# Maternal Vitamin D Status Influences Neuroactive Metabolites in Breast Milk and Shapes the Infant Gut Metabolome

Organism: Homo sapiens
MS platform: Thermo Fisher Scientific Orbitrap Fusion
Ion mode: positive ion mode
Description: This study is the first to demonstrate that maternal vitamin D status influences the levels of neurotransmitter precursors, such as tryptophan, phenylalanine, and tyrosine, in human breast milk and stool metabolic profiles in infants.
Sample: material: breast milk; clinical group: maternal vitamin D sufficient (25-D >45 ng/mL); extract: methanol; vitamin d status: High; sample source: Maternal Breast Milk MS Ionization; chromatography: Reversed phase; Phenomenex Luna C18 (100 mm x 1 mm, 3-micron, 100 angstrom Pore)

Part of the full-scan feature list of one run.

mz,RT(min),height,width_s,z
171.101,11.99,1.3e4,4,-
371.366,12.00,1.8e4,6,-
371.301,12.01,9.9e4,22,1
416.212,12.03,2.7e4,10,-
399.186,12.04,2.1e4,8,-
324.202,12.04,1.2e4,8,-
371.227,12.05,2.4e4,7,-
474.290,12.06,1.5e4,10,-
186.149,12.06,1.4e4,30,-
429.233,12.07,1.8e4,10,-
371.400,12.08,1.5e4,25,-
446.259,12.09,2.5e4,10,-
478.312,12.11,1.3e4,8,-
257.103,12.12,1.2e4,7,-
481.261,12.13,4.9e4,8,1
371.265,12.13,2.3e4,11,-
171.102,12.13,1.2e4,9,-
497.235,12.14,1.8e4,8,-
430.301,12.15,2.5e4,9,1
355.196,12.18,1.2e4,13,-
543.300,12.18,1.2e4,9,-
385.243,12.19,4.3e4,9,1
402.269,12.20,4.3e4,9,1
116.107,12.21,5.2e4,24,-
171.102,12.22,1.3e4,65,-
341.217,12.23,1.2e4,9,-
311.206,12.24,5.0e4,11,-
358.244,12.24,1.4e4,8,-
328.233,12.26,3.9e4,16,1
356.264,12.26,3.7e4,11,1
372.223,12.26,1.7e4,13,-
386.238,12.27,1.4e4,7,-
333.188,12.27,1.3e4,9,-
372.304,12.27,1.8e4,16,-
460.238,12.29,1.9e4,10,-
279.116,12.30,1.2e4,9,-
371.366,12.30,2.0e4,17,-
541.262,12.30,1.5e4,9,-
371.403,12.30,1.3e4,6,-
186.222,12.30,1.2e4,11,-
525.287,12.31,3.7e4,8,1
518.316,12.31,1.9e4,10,-
443.212,12.31,1.5e4,9,-
190.050,12.32,8.8e4,10,1
490.285,12.32,2.9e4,9,-
473.259,12.33,2.4e4,10,-
371.301,12.39,8.0e4,8,-
286.201,12.41,3.7e4,7,1
474.327,12.41,2.7e4,9,1
370.243,12.41,1.2e4,13,-
429.269,12.42,3.7e4,8,1
325.186,12.43,1.3e4,11,-
446.296,12.44,3.8e4,8,1
372.303,12.45,1.9e4,9,-
371.264,12.46,1.7e4,7,-
200.143,12.47,9.9e4,8,1
371.368,12.47,1.7e4,3,-
372.259,12.50,5.2e4,13,1
593.393,12.50,2.9e4,7,1
371.365,12.50,1.6e4,14,-
402.269,12.50,1.6e4,8,-
569.313,12.52,3.0e4,8,1
148.019,12.52,1.5e4,344,-
592.389,12.53,9.5e4,8,-
355.233,12.53,5.2e4,10,1
400.290,12.53,3.1e4,12,-
534.311,12.53,2.9e4,8,1
371.293,12.53,2.5e4,13,-
562.342,12.53,1.6e4,9,-
185.117,12.53,1.2e4,8,-
469.276,12.54,2.5e4,8,1
517.285,12.54,2.1e4,8,-
504.264,12.54,1.6e4,9,-
487.238,12.56,1.2e4,9,-
185.117,12.56,1.2e4,9,-
611.008,12.57,1.8e4,12,3
202.126,12.59,1.3e4,39,-
201.976,12.60,1.5e4,133,-
372.304,12.62,1.8e4,8,-
518.353,12.63,1.6e4,8,-
490.322,12.64,3.3e4,9,-
473.295,12.64,3.1e4,9,1
371.350,12.65,1.2e4,7,-
369.319,12.65,1.2e4,26,-
371.402,12.66,1.4e4,20,-
281.196,12.67,1.9e4,14,-
296.183,12.67,1.8e4,8,-
232.980,12.67,1.6e4,193,-
165.983,12.67,1.6e4,38,-
591.358,12.69,9.8e4,9,1
636.415,12.69,4.5e4,8,-
613.339,12.69,1.5e4,9,-
371.264,12.70,1.8e4,18,-
578.337,12.72,1.7e4,10,1
386.238,12.72,1.5e4,15,-
637.419,12.72,1.4e4,8,-
371.301,12.73,9.0e4,9,1
371.227,12.73,2.3e4,5,-
446.295,12.73,1.5e4,9,-
561.311,12.73,1.4e4,8,-
371.288,12.73,1.3e4,2,-
251.149,12.73,1.3e4,13,-
399.259,12.75,4.6e4,11,1
371.368,12.75,1.3e4,4,-
369.212,12.76,1.3e4,13,-
548.291,12.76,1.2e4,9,-
444.316,12.77,2.6e4,9,1
165.983,12.77,1.4e4,8,-
416.285,12.78,5.1e4,13,1
534.348,12.81,2.4e4,9,-
371.301,12.82,8.1e4,7,-
517.321,12.83,2.2e4,9,-
363.253,12.84,1.3e4,8,-
635.384,12.87,2.6e4,8,1
172.133,12.87,1.6e4,39,-
318.196,12.88,5.5e4,9,2
270.042,12.88,1.8e4,8,-
371.348,12.89,1.4e4,12,-
272.043,12.89,1.2e4,9,-
342.249,12.90,1.4e4,15,-
370.280,12.91,1.9e4,12,-
177.127,12.91,1.5e4,9,-
371.366,12.91,2.1e4,12,-
430.264,12.94,1.4e4,16,-
371.400,12.94,1.2e4,7,-
325.024,12.95,2.5e4,7,-
371.344,12.95,1.7e4,6,-
185.081,12.96,5.5e4,8,-
139.075,12.96,4.7e4,8,-
325.222,12.96,2.2e4,14,-
371.260,12.96,1.5e4,9,-
185.117,12.96,1.3e4,21,-
460.311,12.97,4.5e4,11,1
488.342,12.97,1.8e4,12,-
323.054,12.97,1.4e4,7,-
340.209,12.98,4.0e4,9,-
371.349,12.98,1.2e4,8,-
443.285,12.99,4.4e4,11,1
561.347,12.99,1.6e4,9,-
348.722,13.00,1.9e4,10,2
578.374,13.02,2.1e4,9,-
371.301,13.07,1.0e5,22,1
370.735,13.11,1.8e4,8,-
372.303,13.13,2.1e4,4,-
371.366,13.13,1.5e4,4,-
165.983,13.13,1.4e4,25,-
487.311,13.15,3.7e4,10,-
362.223,13.15,2.9e4,8,2
371.341,13.15,1.7e4,6,-
504.337,13.17,4.3e4,11,1
386.275,13.17,2.8e4,12,1
414.306,13.17,1.9e4,10,-
369.248,13.19,3.3e4,13,-
532.368,13.19,2.3e4,8,1
371.288,13.19,1.4e4,8,-
185.117,13.21,1.3e4,16,-
371.346,13.23,1.5e4,3,-
232.170,13.23,1.6e4,10,-
384.235,13.24,1.6e4,9,-
288.217,13.24,1.5e4,7,-
371.367,13.25,1.9e4,18,-
371.350,13.25,1.4e4,14,-
274.038,13.26,1.9e4,13,-
267.159,13.26,2.2e4,12,-
372.304,13.28,1.7e4,6,-
371.261,13.29,1.2e4,10,-
219.099,13.30,2.2e4,9,-
239.164,13.31,2.2e4,11,-
257.175,13.32,1.9e4,9,-
147.080,13.33,8.4e4,15,1
179.107,13.33,8.4e4,14,1
296.243,13.33,3.5e4,12,-
549.367,13.33,1.2e4,10,-
273.167,13.34,3.9e4,11,-
531.337,13.34,3.4e4,10,1
576.394,13.34,1.8e4,7,-
296.034,13.35,1.4e4,14,-
114.073,13.36,3.6e4,104,-
548.363,13.36,3.5e4,11,-
458.332,13.37,1.4e4,12,-
413.274,13.39,2.8e4,14,1
371.303,13.40,6.4e4,7,1
430.301,13.40,3.4e4,12,-
185.117,13.40,1.2e4,6,-
371.301,13.42,9.8e4,10,-
185.117,13.44,1.3e4,2,-
245.138,13.44,1.2e4,11,-
171.102,13.45,1.5e4,27,-
400.254,13.45,1.2e4,29,-
128.107,13.46,1.0e5,22,-
165.983,13.47,1.5e4,13,-
265.165,13.47,1.2e4,20,-
575.363,13.49,3.0e4,11,1
592.389,13.49,3.0e4,10,-
185.117,13.49,1.2e4,2,-
295.211,13.51,1.4e4,15,-
372.304,13.53,2.0e4,8,-
185.117,13.54,1.3e4,8,-
131.086,13.54,1.3e4,21,-
372.303,13.55,1.8e4,2,-
165.983,13.56,1.4e4,7,-
502.358,13.56,1.3e4,13,-
457.300,13.57,2.8e4,14,1
371.263,13.59,1.5e4,18,-
369.319,13.59,1.2e4,7,-
371.301,13.60,9.0e4,12,-
474.327,13.60,2.9e4,13,-
217.107,13.61,6.7e4,9,1
239.089,13.62,2.7e4,8,-
220.133,13.63,1.2e4,8,-
636.415,13.64,2.5e4,9,-
619.389,13.64,1.9e4,9,1
142.123,13.65,1.4e4,37,-
322.186,13.67,1.5e4,8,-
259.118,13.69,2.0e4,8,-
173.081,13.69,1.7e4,16,-
191.091,13.69,1.3e4,10,-
299.110,13.70,1.2e4,9,-
277.128,13.71,3.3e4,8,1
371.365,13.71,1.7e4,10,-
372.304,13.72,2.1e4,10,-
195.102,13.73,5.2e4,14,-
501.326,13.73,2.8e4,12,1
149.096,13.73,1.4e4,15,-
165.048,13.74,1.7e4,14,-
294.155,13.74,1.6e4,8,-
518.353,13.75,2.8e4,12,1
212.128,13.75,2.0e4,11,-
371.301,13.77,7.6e4,6,-
332.212,13.77,1.6e4,10,-
117.070,13.78,5.7e4,17,-
345.227,13.80,1.7e4,10,-
372.303,13.81,1.8e4,12,-
201.976,13.83,1.2e4,61,-
165.983,13.83,1.6e4,18,-
243.088,13.83,1.6e4,8,-
383.263,13.86,1.2e4,13,-
562.379,13.88,3.0e4,12,-
354.225,13.88,1.7e4,7,2
371.402,13.88,1.5e4,5,-
590.410,13.89,1.2e4,12,-
545.353,13.91,2.5e4,13,-
400.290,13.92,1.3e4,14,-
371.301,13.94,8.7e4,9,1
171.102,13.95,1.3e4,16,-
449.107,13.96,2.7e4,8,-
371.264,13.96,2.2e4,9,-
211.097,13.97,1.9e4,13,-
283.050,13.97,2.7e4,9,-
286.058,13.98,2.3e4,9,-
371.341,13.98,2.2e4,15,-
185.115,13.98,1.7e4,16,-
284.058,13.99,3.3e4,8,-
371.400,14.00,1.4e4,7,-
219.138,14.02,6.5e4,9,1
427.290,14.02,1.6e4,12,-
444.316,14.02,1.5e4,12,-
606.405,14.03,2.6e4,12,-
589.378,14.03,2.5e4,12,1
371.348,14.04,1.5e4,12,-
371.293,14.07,2.2e4,19,-
185.117,14.07,1.3e4,64,-
171.102,14.10,1.2e4,10,-
371.301,14.11,9.0e4,14,1
223.133,14.13,4.2e4,9,1
633.404,14.13,2.3e4,11,1
165.983,14.14,1.6e4,23,-
165.091,14.17,4.0e4,10,-
488.342,14.17,1.8e4,13,-
253.107,14.18,1.8e4,10,-
210.533,14.18,1.2e4,33,-
271.118,14.20,2.7e4,8,-
471.316,14.20,1.7e4,12,-
229.143,14.20,1.4e4,22,-
211.133,14.22,3.0e4,11,-
371.401,14.23,1.5e4,18,-
339.220,14.24,2.4e4,12,-
235.133,14.24,1.2e4,12,-
163.039,14.26,1.6e4,15,-
372.301,14.28,1.4e4,10,-
371.366,14.29,1.8e4,29,-
241.143,14.31,1.9e4,18,-
479.118,14.32,1.4e4,10,-
532.368,14.33,2.0e4,12,1
515.342,14.33,1.5e4,15,-
371.336,14.38,3.0e4,6,-
361.233,14.39,2.3e4,11,-
372.303,14.39,2.0e4,11,-
171.102,14.39,1.2e4,12,-
310.230,14.41,2.5e4,13,-
354.285,14.43,5.8e4,12,1
207.124,14.43,2.7e4,11,-
198.149,14.44,3.9e4,8,-
576.394,14.44,2.2e4,13,1
286.165,14.44,1.6e4,8,-
164.107,14.45,1.3e4,10,-
372.303,14.47,1.7e4,8,-
559.368,14.47,1.6e4,14,1
326.254,14.49,1.6e4,13,-
331.209,14.50,4.6e4,13,1
371.301,14.51,7.9e4,11,-
620.420,14.55,1.8e4,15,-
214.180,14.56,2.9e4,8,-
371.264,14.56,1.9e4,6,-
228.136,14.57,4.4e4,9,-
205.060,14.58,4.0e4,9,-
127.016,14.58,4.0e4,9,-
371.340,14.58,1.6e4,8,-
603.394,14.58,1.7e4,13,-
213.160,14.60,1.4e4,9,-
201.976,14.63,1.3e4,42,-
372.304,14.65,1.6e4,7,-
371.401,14.66,1.4e4,18,-
323.206,14.67,2.0e4,15,-
371.366,14.68,1.7e4,3,-
647.420,14.68,1.6e4,14,-
345.188,14.72,1.3e4,13,-
371.402,14.73,1.2e4,5,-
130.123,14.74,4.0e4,12,-
196.133,14.74,1.7e4,13,-
165.983,14.76,2.0e4,28,-
346.227,14.78,1.7e4,11,2
147.065,14.80,9.3e4,65,-
371.401,14.83,1.2e4,13,-
371.265,14.84,1.4e4,12,-
371.301,14.86,8.3e4,9,1
152.016,14.86,2.8e4,12,-
368.241,14.86,1.9e4,9,-
371.260,14.86,1.2e4,4,-
171.102,14.89,1.3e4,21,-
144.138,14.90,5.2e4,11,-
165.983,14.90,1.8e4,8,-
237.148,14.90,1.2e4,16,-
137.988,14.92,7.1e4,635,-
149.090,14.93,1.6e4,14,-
371.344,14.98,1.5e4,11,-
185.117,15.02,1.3e4,24,-
371.301,15.04,8.3e4,9,-
297.066,15.06,1.4e4,7,-
298.074,15.06,1.4e4,9,-
371.335,15.08,4.2e4,4,-
269.175,15.12,2.7e4,10,1
371.331,15.14,7.3e4,3,-
165.983,15.14,1.8e4,18,-
363.165,15.15,2.0e4,9,-
371.329,15.17,8.9e4,65,-
274.274,15.21,4.0e4,8,-
371.348,15.21,1.7e4,15,-
371.301,15.22,7.8e4,14,1
371.400,15.23,1.4e4,12,-
371.292,15.24,1.9e4,16,-
147.065,15.25,9.1e4,136,-
371.227,15.30,1.9e4,9,-
371.264,15.32,1.7e4,7,-
125.096,15.36,5.7e4,21,-
371.301,15.37,7.0e4,3,1
371.301,15.43,7.8e4,12,-
369.319,15.44,1.5e4,5,-
504.952,15.45,1.8e4,109,-
155.994,15.45,1.8e4,422,-
192.077,15.45,1.5e4,9,-
371.401,15.47,1.2e4,49,-
200.237,15.49,1.8e4,10,-
372.304,15.49,1.7e4,2,-
156.138,15.50,1.5e4,15,-
412.327,15.52,2.5e4,11,1
368.273,15.52,2.1e4,12,-
384.295,15.53,4.0e4,12,-
371.363,15.54,1.9e4,3,-
200.165,15.54,1.4e4,15,-
367.269,15.56,9.2e4,14,-
389.251,15.57,4.4e4,12,1
403.092,15.58,3.3e4,18,1
372.303,15.58,1.8e4,4,-
500.956,15.59,9.4e4,125,-
541.982,15.59,5.7e4,118,-
517.959,15.59,2.3e4,30,-
288.253,15.59,2.0e4,11,-
371.289,15.59,1.6e4,5,-
517.000,15.59,1.3e4,91,-
371.353,15.60,1.3e4,6,-
293.196,15.64,3.0e4,17,-
315.178,15.64,1.4e4,7,-
136.018,15.65,2.5e4,3,-
117.070,15.66,2.1e4,14,-
372.303,15.68,1.6e4,14,-
136.030,15.69,1.4e4,12,-
136.010,15.70,2.1e4,2,-
484.984,15.70,1.9e4,94,-
371.264,15.70,1.9e4,9,-
381.248,15.70,1.5e4,16,-
506.329,15.70,1.3e4,17,-
179.107,15.71,3.6e4,17,-
257.034,15.75,8.8e4,8,1
255.064,15.75,1.3e4,8,-
373.136,15.76,4.1e4,8,1
137.019,15.76,2.8e4,16,-
109.011,15.76,1.9e4,14,-
244.263,15.76,1.8e4,15,-
327.113,15.76,1.8e4,6,-
